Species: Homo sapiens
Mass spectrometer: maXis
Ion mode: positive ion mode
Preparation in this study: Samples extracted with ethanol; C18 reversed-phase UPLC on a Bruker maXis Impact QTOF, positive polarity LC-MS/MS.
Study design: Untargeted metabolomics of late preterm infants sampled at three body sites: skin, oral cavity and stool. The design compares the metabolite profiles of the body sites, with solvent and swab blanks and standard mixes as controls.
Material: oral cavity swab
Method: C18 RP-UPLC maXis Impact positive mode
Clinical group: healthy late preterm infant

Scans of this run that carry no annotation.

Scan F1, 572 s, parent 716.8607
117.093 999 | 157.107 516 | 175.136 799 |
380.253 590 | 389.255 845 | 409.272 707 |
438.294 870 | 438.795 501 | 447.297 982 |
467.313 965 | 467.814 549 | 496.333 642 |
496.841 520 | 505.339 886 | 525.357 593 |
563.382 596 | 621.426 472 | 679.468 516

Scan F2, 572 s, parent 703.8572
87.047 157 | 99.083 122 | 108.088 176 |
115.078 200 | 117.093 438 | 118.098 56 |
157.126 102 | 175.135 264 | 184.076 560 |
185.080 33 | 233.178 111 | 234.184 31 |
291.220 41 | 337.108 36 | 365.140 999 |
366.144 133 | 701.444 130 | 701.516 72

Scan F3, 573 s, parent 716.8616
115.077 430 | 117.093 821 | 157.107 404 |
175.136 669 | 233.178 442 | 380.249 629 |
389.254 537 | 409.272 519 | 438.294 786 |
447.298 999 | 467.312 699 | 496.336 746 |
496.839 417 | 505.340 568 | 525.358 629 |
563.382 521 | 621.427 518 | 679.469 480

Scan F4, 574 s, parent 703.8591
87.046 96 | 99.081 133 | 101.099 46 |
108.087 119 | 115.076 125 | 117.092 379 |
118.097 42 | 157.126 98 | 166.131 40 |
175.135 270 | 184.076 360 | 233.178 125 |
337.108 65 | 365.140 999 | 366.142 162 |
687.491 41 | 701.440 154 | 701.515 87

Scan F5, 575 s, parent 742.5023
87.046 39 | 115.075 36 | 117.093 45 |
157.107 24 | 175.135 21 | 184.076 20 |
203.129 20 | 387.240 20 | 417.249 30 |
505.337 38 | 563.382 49 | 621.425 20 |
679.474 22 | 720.002 19 | 737.516 29 |
739.579 20 | 740.567 19 | 742.504 999

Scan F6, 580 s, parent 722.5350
117.092 856 | 175.135 617 | 380.250 749 |
389.257 708 | 409.273 757 | 409.774 519 |
438.293 999 | 438.792 494 | 447.298 781 |
467.315 757 | 467.817 656 | 496.334 654 |
496.840 518 | 505.340 648 | 525.357 642 |
563.383 656 | 621.424 651 | 679.468 892

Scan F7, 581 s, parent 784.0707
99.082 309 | 115.078 433 | 117.092 921 |
157.107 502 | 157.123 384 | 175.135 816 |
184.075 455 | 186.126 585 | 215.148 286 |
233.177 523 | 331.214 281 | 389.256 847 |
447.296 999 | 505.339 981 | 563.382 873 |
621.424 823 | 679.469 660 | 737.507 479

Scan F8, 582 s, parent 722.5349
117.093 853 | 175.136 850 | 186.127 546 |
380.249 701 | 389.255 902 | 409.270 842 |
409.774 477 | 438.294 972 | 438.794 533 |
447.296 999 | 467.316 819 | 467.815 765 |
496.337 642 | 505.335 668 | 525.359 616 |
563.385 540 | 621.422 685 | 679.466 822

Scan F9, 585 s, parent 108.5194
88.007 536 | 101.950 999

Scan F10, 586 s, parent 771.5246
87.045 39 | 115.077 94 | 117.092 84 |
157.106 27 | 157.124 27 | 175.134 59 |
233.178 34 | 387.236 32 | 389.251 38 |
447.298 39 | 503.319 27 | 505.342 43 |
563.380 55 | 621.424 42 | 679.471 46 |
737.510 42 | 768.511 48 | 771.525 999

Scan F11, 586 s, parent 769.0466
87.046 668 | 99.083 278 | 115.078 508 |
117.093 479 | 157.122 226 | 175.135 424 |
200.125 275 | 203.133 219 | 233.179 236 |
337.108 237 | 417.250 343 | 447.297 222 |
475.293 229 | 533.342 270 | 563.382 265 |
621.430 220 | 679.461 287 | 767.515 999

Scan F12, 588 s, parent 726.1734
117.092 80 | 186.127 61 | 380.249 75 |
389.254 77 | 409.272 145 | 409.771 62 |
438.293 125 | 438.795 59 | 447.297 115 |
467.314 144 | 467.816 58 | 496.336 122 |
505.342 82 | 525.359 62 | 563.381 84 |
621.423 100 | 679.467 125 | 726.174 999

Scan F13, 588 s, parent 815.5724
117.092 77 | 157.106 36 | 157.124 27 |
175.136 44 | 186.127 38 | 215.147 24 |
233.177 32 | 331.212 26 | 389.256 54 |
447.297 65 | 505.339 65 | 563.383 58 |
621.426 51 | 622.426 21 | 679.466 52 |
737.507 48 | 795.552 28 | 815.570 999

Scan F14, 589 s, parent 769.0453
87.046 419 | 99.081 282 | 115.076 208 |
117.092 193 | 157.126 207 | 175.133 180 |
200.126 171 | 233.180 157 | 337.112 162 |
359.205 179 | 365.135 171 | 475.288 180 |
533.336 146 | 563.378 214 | 621.425 179 |
679.458 164 | 748.516 184 | 767.511 999

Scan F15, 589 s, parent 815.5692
117.092 58 | 157.106 28 | 157.122 21 |
175.136 30 | 186.126 43 | 233.176 28 |
313.202 20 | 389.256 47 | 447.296 77 |
505.339 63 | 563.383 52 | 564.384 23 |
621.421 49 | 622.428 19 | 679.467 52 |
737.510 36 | 795.551 26 | 815.570 999

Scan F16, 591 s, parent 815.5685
117.092 47 | 157.105 20 | 157.125 19 |
175.135 38 | 186.127 39 | 215.147 18 |
233.177 22 | 331.214 17 | 389.255 48 |
447.297 60 | 505.340 57 | 563.382 56 |
621.422 56 | 679.466 46 | 737.507 36 |
738.506 17 | 795.549 28 | 815.569 999

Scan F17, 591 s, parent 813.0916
99.082 325 | 115.077 329 | 117.092 879 |
157.105 485 | 157.123 493 | 175.135 806 |
186.126 685 | 233.178 519 | 389.255 902 |
447.297 988 | 505.338 999 | 563.382 992 |
621.424 948 | 622.427 287 | 679.465 714 |
680.469 321 | 737.508 639 | 795.552 485

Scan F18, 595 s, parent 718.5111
108.088 519 | 117.092 859 | 157.122 385 |
175.134 522 | 233.178 432 | 380.254 415 |
389.253 762 | 409.274 757 | 438.292 805 |
447.297 974 | 467.314 999 | 496.335 781 |
505.335 805 | 525.357 537 | 554.380 385 |
563.379 661 | 621.426 533 | 679.463 601

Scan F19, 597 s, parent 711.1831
87.046 283 | 99.081 313 | 108.087 561 |
115.077 429 | 117.092 716 | 137.107 342 |
157.123 331 | 166.129 250 | 175.135 467 |
186.126 208 | 233.177 347 | 365.141 999 |
366.141 971 | 505.344 239 | 563.382 197 |
621.421 232 | 707.505 191 | 709.473 696

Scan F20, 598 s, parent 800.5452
87.045 95 | 99.082 59 | 115.077 138 |
117.092 185 | 157.107 50 | 157.125 104 |
175.135 152 | 233.177 94 | 389.254 121 |
447.297 132 | 505.340 133 | 563.384 73 |
621.426 95 | 679.468 80 | 737.509 81 |
738.510 50 | 795.549 55 | 800.545 999

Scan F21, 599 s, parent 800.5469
87.045 65 | 99.083 63 | 115.076 93 |
117.093 124 | 157.124 72 | 175.136 119 |
233.177 60 | 313.202 44 | 389.254 88 |
447.295 118 | 505.338 96 | 563.384 99 |
621.423 98 | 679.461 98 | 680.464 49 |
795.553 91 | 797.520 57 | 800.544 999

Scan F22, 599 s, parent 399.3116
115.965 76 | 116.974 79 | 163.081 55 |
373.970 66 | 379.316 50 | 396.456 63 |
399.311 999

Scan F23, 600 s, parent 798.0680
87.044 412 | 99.082 477 | 108.087 254 |
115.078 456 | 117.092 838 | 157.124 378 |
175.134 576 | 233.178 372 | 380.249 330 |
438.294 281 | 467.316 388 | 563.378 286 |
621.422 272 | 679.470 275 | 737.509 406 |
744.855 262 | 745.190 310 | 795.555 999

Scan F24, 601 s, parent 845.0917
117.092 44 | 157.107 29 | 157.123 31 |
175.135 56 | 186.127 39 | 233.177 35 |
389.253 50 | 447.297 84 | 505.340 72 |
506.345 26 | 563.382 66 | 621.422 57 |
679.464 62 | 737.510 47 | 738.509 25 |
795.545 40 | 843.584 66 | 845.091 999

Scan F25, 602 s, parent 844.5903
99.082 23 | 117.092 53 | 157.107 27 |
157.123 27 | 175.135 43 | 186.126 38 |
233.177 35 | 389.255 52 | 447.297 66 |
505.339 58 | 563.381 70 | 621.423 62 |
679.465 61 | 680.470 22 | 737.507 39 |
738.512 21 | 795.550 33 | 844.590 999

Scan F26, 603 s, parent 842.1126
99.082 373 | 115.077 406 | 117.092 999 |
157.106 464 | 157.123 427 | 175.135 822 |
186.126 629 | 233.177 528 | 389.255 845 |
447.297 828 | 505.339 904 | 563.381 949 |
564.383 396 | 621.423 804 | 622.427 364 |
679.464 749 | 737.508 631 | 795.550 505

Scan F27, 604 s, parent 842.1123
99.082 306 | 115.077 364 | 117.092 999 |
157.106 388 | 157.124 519 | 175.135 832 |
186.126 618 | 215.148 339 | 233.177 572 |
389.255 645 | 447.296 887 | 505.338 983 |
563.381 896 | 621.423 922 | 622.430 294 |
679.466 763 | 737.508 557 | 795.551 484

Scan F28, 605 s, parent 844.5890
117.093 54 | 157.105 33 | 175.135 46 |
186.126 43 | 233.176 25 | 389.254 57 |
447.296 70 | 505.338 67 | 563.381 70 |
564.384 22 | 621.422 61 | 622.428 23 |
679.466 59 | 680.468 23 | 737.509 47 |
738.509 25 | 795.548 34 | 844.589 999

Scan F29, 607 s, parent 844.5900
99.082 26 | 117.092 56 | 157.106 34 |
157.123 26 | 175.135 45 | 186.126 38 |
233.177 23 | 389.254 54 | 447.297 72 |
505.339 68 | 563.381 68 | 564.383 20 |
621.424 69 | 622.428 21 | 679.465 62 |
737.507 49 | 795.550 36 | 844.590 999

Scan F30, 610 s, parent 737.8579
117.093 999 | 157.123 424 | 175.134 880 |
233.178 480 | 380.251 569 | 389.253 673 |
409.271 836 | 438.291 834 | 447.297 832 |
467.314 801 | 467.815 384 | 496.335 684 |
505.336 711 | 525.356 605 | 525.856 384 |
563.379 693 | 621.426 587 | 679.462 519
